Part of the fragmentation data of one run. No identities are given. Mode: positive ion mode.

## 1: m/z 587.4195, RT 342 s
# m/z	RA %
199.169	100
569.390	13
587.418	11
200.172	11
133.086	5
89.058	4
570.393	4
177.112	2
584.270	2

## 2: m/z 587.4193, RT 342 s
# m/z	RA %
199.169	100
569.389	21
587.419	17
200.172	12
570.392	8
133.085	6
89.059	4
584.275	3
177.111	3

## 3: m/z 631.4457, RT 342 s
# m/z	RA %
199.169	100
631.446	19
613.415	14
200.174	12
89.059	5
133.085	5
614.419	4
177.113	3

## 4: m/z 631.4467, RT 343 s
# m/z	RA %
199.169	100
631.445	20
613.417	15
200.172	13
133.085	7
89.058	5
614.422	4
177.111	3

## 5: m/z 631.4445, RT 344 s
# m/z	RA %
199.170	100
631.449	17
613.415	15
200.171	12
133.086	8
89.058	6
614.423	5

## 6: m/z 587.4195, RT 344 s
# m/z	RA %
199.169	100
569.387	14
587.417	10
200.173	10
133.084	8
570.395	4
89.058	4
177.110	4
584.285	4
585.274	2
287.201	2

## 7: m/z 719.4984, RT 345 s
# m/z	RA %
199.170	100
719.498	26
200.173	15
133.084	10
89.058	10
701.466	8
371.161	5
177.113	5
702.472	3
178.118	2

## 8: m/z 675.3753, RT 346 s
# m/z	RA %
199.169	100
349.182	43
367.191	15
657.441	13
200.172	13
133.085	11
177.110	9
599.315	7
350.182	6
89.058	5
299.200	5
419.249	4
265.165	4
673.373	4
199.123	3
507.279	3
129.069	3
658.446	3
354.231	3
117.069	3
201.168	3
243.197	3

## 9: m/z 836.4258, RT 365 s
# m/z	RA %
279.210	100
339.232	85
737.500	72
759.374	57
738.493	29
399.256	27
197.132	26
181.100	25
280.214	25
781.361	24
760.382	22
199.147	21
157.102	21
95.082	20
739.503	19
539.295	18
340.246	18
161.130	17
459.274	17
223.146	16
337.259	16
834.543	16

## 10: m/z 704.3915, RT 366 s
# m/z	RA %
363.195	100
627.342	29
89.058	27
133.086	22
704.399	21
567.316	18
227.200	17
199.172	15
364.199	14
507.296	14
381.224	12
701.941	11
328.234	11
702.445	11
447.283	10
409.233	10
327.238	10
525.294	10
199.151	9
291.241	9
687.358	9
419.222	9

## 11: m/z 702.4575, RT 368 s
# m/z	RA %
89.058	100
363.199	82
133.084	73
199.171	47
702.459	45
627.333	39
327.240	34
699.368	34
187.149	32
177.111	30
101.058	24
147.115	23
243.150	23
699.086	20
698.379	19
700.470	19
699.437	19
95.090	18
143.084	17
145.106	17
166.095	17
381.208	17

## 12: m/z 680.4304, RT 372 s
# m/z	RA %
133.085	100
680.430	77
89.058	75
177.111	46
678.444	44
247.205	37
678.781	37
291.233	28
85.099	19
672.773	19
674.427	18
87.043	18
221.137	17
124.080	16
407.202	15
121.063	15
673.102	14
265.166	14
674.759	12
127.150	12
165.089	12
166.090	11

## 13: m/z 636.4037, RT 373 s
# m/z	RA %
133.085	100
89.058	70
177.110	63
636.404	60
291.230	35
634.421	30
221.137	29
634.756	29
630.728	27
247.205	27
85.099	26
630.397	22
121.064	21
165.091	18
124.079	18
155.098	17
629.075	16
243.150	16
131.069	16
199.125	15
87.043	15
175.095	14

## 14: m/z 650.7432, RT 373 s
# m/z	RA %
133.084	100
89.058	94
177.112	78
650.745	71
247.205	35
121.064	29
221.136	28
85.100	23
645.064	23
291.231	23
102.067	22
87.042	19
649.097	19
407.201	17
147.080	17
124.079	16
127.147	15
645.404	15
144.075	14
166.090	14
243.150	14
451.227	13

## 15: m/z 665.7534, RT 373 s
# m/z	RA %
133.085	100
89.058	89
665.754	59
177.110	57
247.206	39
291.229	32
663.768	30
87.043	27
664.102	27
121.063	24
451.229	22
221.139	21
660.084	21
124.079	20
659.739	17
658.092	16
102.067	15
658.760	15
165.089	14
144.077	14
199.124	14
131.069	14

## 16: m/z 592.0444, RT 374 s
# m/z	RA %
133.085	100
89.058	87
177.110	61
221.139	29
85.100	29
592.042	27
121.064	25
291.232	23
247.206	23
587.036	18
102.067	17
127.146	17
586.702	17
155.098	17
586.367	17
199.126	15
265.165	15
165.091	15
124.080	14
188.101	13
87.043	12
166.091	12

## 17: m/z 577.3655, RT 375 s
# m/z	RA %
133.085	100
89.058	90
177.111	62
121.064	35
247.204	35
221.139	29
291.231	24
85.100	21
87.043	20
127.146	19
577.366	18
165.091	17
146.094	15
102.066	15
199.125	14
451.229	14
155.097	13
144.077	12
210.117	12
124.080	12
572.028	12
80.053	11

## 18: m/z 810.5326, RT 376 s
# m/z	RA %
810.534	100
133.085	46
89.059	43
247.205	31
177.113	29
291.232	18
802.024	11
121.065	10
87.042	10
802.522	10
165.091	9
147.080	9
131.069	9
248.209	7
221.137	7
803.025	7
85.099	6
495.263	6
451.227	6
144.077	6
363.176	6
407.206	5

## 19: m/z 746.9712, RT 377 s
# m/z	RA %
227.200	100
746.970	37
744.494	34
744.996	27
133.085	20
89.059	19
228.204	14
177.111	10
729.501	7
247.204	7
291.232	6
735.985	5
121.064	5
736.480	4
221.137	4
87.044	4
85.100	3
265.163	3
736.985	3
175.096	3
738.461	3
144.077	2

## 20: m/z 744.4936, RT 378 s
# m/z	RA %
227.200	100
744.493	22
89.059	16
133.085	14
228.203	13
177.112	7
729.501	6
247.207	4
735.980	4
291.232	4
87.043	3
736.481	3
121.065	2
451.231	2
738.464	2
407.204	2
221.139	2

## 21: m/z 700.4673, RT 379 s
# m/z	RA %
227.201	100
228.204	15
133.085	9
89.059	9
700.469	8
685.474	8
177.112	4
691.956	2
686.473	2
291.231	2

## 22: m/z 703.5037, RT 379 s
# m/z	RA %
227.201	100
703.503	17
228.204	15
133.086	9
89.059	8
685.473	7
177.112	4
700.471	3
700.972	3
686.476	3

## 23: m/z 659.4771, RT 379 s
# m/z	RA %
227.201	100
228.204	15
659.477	14
641.447	9
133.086	9
89.059	7
177.112	4
642.449	3

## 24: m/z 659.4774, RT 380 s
# m/z	RA %
227.201	100
659.478	24
228.204	15
641.447	13
133.086	9
89.059	6
642.450	4
177.112	3
656.443	3
656.947	2

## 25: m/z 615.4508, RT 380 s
# m/z	RA %
227.201	100
228.204	14
615.451	13
597.422	11
89.059	6
133.085	5
598.425	4
177.112	3

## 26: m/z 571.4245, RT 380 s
# m/z	RA %
227.201	100
228.205	15
553.396	14
571.425	8
89.059	6
133.085	6
554.398	4
177.113	2

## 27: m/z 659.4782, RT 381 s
# m/z	RA %
227.201	100
659.478	16
228.204	15
641.449	10
133.086	7
89.059	6
177.112	4
642.452	4

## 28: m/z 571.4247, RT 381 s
# m/z	RA %
227.201	100
228.204	15
553.396	14
571.424	9
133.086	5
89.059	4
554.400	4
177.112	3

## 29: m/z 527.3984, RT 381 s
# m/z	RA %
227.201	100
228.204	16
509.369	14
527.399	5
510.373	5
89.059	4
133.085	3

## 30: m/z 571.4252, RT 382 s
# m/z	RA %
227.201	100
553.396	20
228.205	14
571.425	12
554.399	6
133.086	5
89.059	4
177.112	3

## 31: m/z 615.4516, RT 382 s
# m/z	RA %
227.201	100
228.204	15
615.452	13
597.422	12
89.059	7
133.085	6
598.427	4
177.112	3

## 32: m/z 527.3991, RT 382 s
# m/z	RA %
227.201	100
228.205	16
509.369	15
527.399	5
133.085	4
510.372	4
89.059	3
177.112	2

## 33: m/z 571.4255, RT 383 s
# m/z	RA %
227.201	100
553.396	16
228.205	15
571.424	10
133.086	5
554.399	5
89.059	5
177.111	2

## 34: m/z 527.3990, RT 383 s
# m/z	RA %
227.201	100
228.204	15
509.369	14
527.398	5
510.371	4
133.086	4
89.059	3

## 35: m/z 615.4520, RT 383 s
# m/z	RA %
227.201	100
228.204	14
615.452	13
597.422	12
133.085	5
89.059	4
598.427	4
177.113	3

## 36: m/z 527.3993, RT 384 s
# m/z	RA %
227.201	100
509.369	16
228.204	15
510.372	5
527.398	5
133.086	4
89.059	3
177.112	2

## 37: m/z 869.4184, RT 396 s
# m/z	RA %
869.416	100
867.436	45
809.400	25
810.400	16
89.059	10
225.164	10
241.194	9
865.462	9
167.085	8
865.615	8
173.137	8
569.315	8
750.370	8
811.395	7
749.422	7
165.081	7
227.203	7
177.134	6
303.231	6
691.356	6
766.451	6
749.369	6

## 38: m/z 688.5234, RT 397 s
# m/z	RA %
688.525	100
89.058	49
177.112	32
133.084	27
671.494	25
87.042	22
175.099	13
247.211	10
165.097	9
221.134	9
131.070	9
381.232	8
685.952	8
315.244	7
163.212	7
175.152	7
685.447	7
159.113	6
147.081	6
683.948	6
406.232	6
240.128	6

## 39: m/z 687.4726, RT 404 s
# m/z	RA %
227.200	100
687.469	16
228.202	16
133.085	13
89.058	9
684.483	5
177.113	4
117.055	4
685.476	4
227.170	3
283.262	3
221.138	3
159.117	3
229.207	3
117.095	2
135.118	2
651.430	2
684.119	2
652.415	2
685.435	2
131.071	2
505.349	2

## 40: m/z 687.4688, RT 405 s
# m/z	RA %
227.200	100
687.469	20
228.202	14
89.058	13
133.085	11
227.162	6
177.112	6
183.176	3
684.508	3
87.043	3
105.069	3
253.214	3
675.928	3
255.235	3
221.135	2
245.192	2

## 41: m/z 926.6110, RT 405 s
# m/z	RA %
926.613	100
922.009	77
923.024	58
133.086	41
923.503	36
291.230	28
247.213	25
924.499	17
131.073	16
89.061	14
805.433	14
789.989	12
117.088	12
565.958	10
845.466	10
205.103	10
321.930	10
678.994	9
134.089	9
245.191	9
85.102	9
923.635	9

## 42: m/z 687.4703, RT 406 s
# m/z	RA %
227.201	100
687.473	32
228.203	20
133.086	11
89.059	6
177.113	5
134.090	3
87.044	3
371.192	3
684.435	3
121.065	3
127.152	3
115.076	3
685.941	3
105.069	3
649.462	2
255.228	2
387.332	2
604.841	2
242.139	2
407.206	2
684.493	2

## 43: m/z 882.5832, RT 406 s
# m/z	RA %
882.584	100
880.550	11
481.252	6
247.206	6
880.469	6
191.105	5
124.083	4
89.056	4
195.117	4
790.440	4
822.463	4
133.083	4
131.066	4
155.084	4
880.034	4
752.392	4
879.005	4
175.097	3
289.254	3
121.067	3
335.256	3
540.824	3

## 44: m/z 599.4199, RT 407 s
# m/z	RA %
227.201	100
599.420	21
228.204	17
133.085	5
255.236	5
89.059	5
177.113	3
205.109	3
553.394	3
166.089	2
221.143	2
299.261	2
188.103	2

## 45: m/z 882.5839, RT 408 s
# m/z	RA %
882.581	100
291.228	54
133.086	33
247.206	25
89.061	16
880.500	16
227.201	13
177.112	11
161.083	9
115.073	8
157.099	8
292.232	8
211.145	8
880.420	8
880.068	7
165.093	7
361.292	7
821.443	6
843.414	6
878.561	6
218.243	6
619.421	6

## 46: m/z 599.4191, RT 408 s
# m/z	RA %
227.200	100
599.419	26
228.204	13
133.085	6
89.059	4
177.110	4

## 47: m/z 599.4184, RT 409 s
# m/z	RA %
227.201	100
228.204	15
599.421	14
133.084	6
255.232	3
89.059	3
87.044	2
177.111	2

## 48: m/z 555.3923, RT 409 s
# m/z	RA %
227.201	100
228.205	21
555.391	13
255.231	9
553.303	7
553.334	6
89.060	5
509.376	3
133.084	3
231.210	3
493.271	3
227.166	2
369.342	2
537.356	2

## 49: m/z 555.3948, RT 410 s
# m/z	RA %
227.201	100
555.394	14
228.204	12
255.233	7
553.299	6
133.086	3
257.234	3
256.233	3
509.361	2

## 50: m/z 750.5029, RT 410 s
# m/z	RA %
750.502	100
133.085	29
693.376	29
177.116	21
748.461	19
631.386	18
633.365	18
247.204	18
573.334	16
311.273	14
453.294	14
119.088	13
161.137	13
513.314	13
748.426	12
291.238	12
511.339	12
694.387	12
371.299	11
691.411	11
131.071	11
185.133	9

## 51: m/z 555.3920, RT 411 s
# m/z	RA %
227.201	100
228.205	11
555.394	7
553.310	5
255.234	3
433.290	3
509.371	3
229.204	2

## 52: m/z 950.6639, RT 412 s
# m/z	RA %
255.232	100
950.668	52
256.236	16
133.085	14
89.059	9
87.043	3
177.109	3
257.237	3
387.311	3
933.629	2
319.254	2

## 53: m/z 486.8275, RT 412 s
# m/z	RA %
255.233	100
485.273	44
133.086	22
256.237	20
413.250	10
89.058	9
233.229	6
135.115	6
177.113	5
413.285	5
478.813	5
199.090	4
211.205	4
259.080	4
199.128	4
144.079	4
352.291	4
478.310	4
293.705	3
276.155	3
208.098	3
414.257	3

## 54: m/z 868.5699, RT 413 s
# m/z	RA %
868.569	100
255.233	15
256.235	9
133.084	6
864.614	6
257.239	4
865.617	4
639.358	3
89.058	2
177.112	2
134.091	1
90.062	1
866.500	1
865.506	1
809.420	1

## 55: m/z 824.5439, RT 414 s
# m/z	RA %
824.544	100
255.233	7
256.237	6
820.595	5
257.238	4
821.594	3
595.335	3
177.111	2
89.060	1
821.521	1
133.085	1

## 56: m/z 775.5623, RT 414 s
# m/z	RA %
255.232	100
775.560	19
256.236	16
133.085	8
89.059	6
757.531	5
177.111	3

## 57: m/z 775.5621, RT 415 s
# m/z	RA %
255.232	100
775.561	18
256.235	16
133.085	8
89.059	6
757.531	4
758.539	2
177.112	2

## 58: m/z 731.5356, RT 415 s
# m/z	RA %
255.232	100
256.236	18
731.536	18
133.085	6
713.503	5
89.059	5
714.510	3
177.112	2

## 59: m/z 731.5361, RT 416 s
# m/z	RA %
255.232	100
731.535	31
256.236	19
713.504	9
133.086	7
89.059	6
714.507	4
177.112	3

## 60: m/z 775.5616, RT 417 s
# m/z	RA %
255.232	100
775.562	18
256.236	17
133.085	8
89.059	6
757.532	5
177.112	3
257.238	2

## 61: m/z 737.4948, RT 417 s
# m/z	RA %
735.488	100
737.493	10

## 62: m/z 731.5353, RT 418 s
# m/z	RA %
255.232	100
256.235	18
731.534	17
713.507	7
133.085	7
89.059	6
714.509	2
177.111	2

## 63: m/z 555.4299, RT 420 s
# m/z	RA %
255.232	100
256.235	18
537.400	16
555.429	5
538.403	4
133.085	3
89.059	3
257.239	2

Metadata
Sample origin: Homo sapiens
MS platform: maXis
Study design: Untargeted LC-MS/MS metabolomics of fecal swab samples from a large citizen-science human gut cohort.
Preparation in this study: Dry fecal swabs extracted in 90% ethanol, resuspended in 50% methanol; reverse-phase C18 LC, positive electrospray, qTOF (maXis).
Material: feces
Extract: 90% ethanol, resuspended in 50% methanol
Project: AmericanGut3K dataset
